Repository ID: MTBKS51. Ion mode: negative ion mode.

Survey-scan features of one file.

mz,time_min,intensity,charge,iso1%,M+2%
263.148,6.06,5.7e0,-,-,-
100.931,6.07,1.2e1,-,-,-
806.356,6.07,1.1e1,-,-,-
603.335,6.12,6.1e0,-,-,-
640.102,6.13,1.5e1,-,-,-
563.342,6.13,1.2e1,-,-,-
217.863,6.13,5.1e0,-,-,-
142.903,6.13,3.0e0,-,-,-
519.313,6.14,3.5e1,-,-,-
125.872,6.14,9.1e0,-,-,-
123.900,6.14,6.1e0,-,-,-
225.112,6.15,1.9e1,-,-,-
125.898,6.15,5.1e0,-,-,-
102.950,6.17,2.8e1,-,-,-
789.254,6.18,2.1e1,-,-,-
206.969,6.18,2.1e1,-,-,-
181.127,6.18,7.1e0,-,-,-
129.876,6.18,5.1e0,-,-,-
551.171,6.19,3.1e1,-,-,-
117.929,6.19,1.5e1,-,-,-
836.294,6.19,8.1e0,-,-,-
888.184,6.19,6.8e0,-,-,-
495.103,6.19,6.1e0,-,-,-
640.111,6.20,1.3e1,-,-,-
173.870,6.20,1.2e1,-,-,-
146.940,6.21,1.2e1,-,-,-
739.230,6.21,7.1e0,-,-,-
218.868,6.21,5.8e0,-,-,-
607.369,6.22,1.2e1,-,-,-
183.014,6.22,1.1e1,-,-,-
501.297,6.22,6.1e0,-,-,-
115.918,6.22,1.9e1,-,-,-
837.328,6.22,1.2e1,-,-,-
523.351,6.22,1.2e1,-,-,-
730.059,6.22,4.1e0,-,-,-
118.928,6.23,7.1e0,-,-,-
542.716,6.23,3.1e0,-,-,-
145.929,6.25,1.0e1,-,-,-
341.111,6.25,6.1e0,-,-,-
141.870,6.25,3.0e0,-,-,-
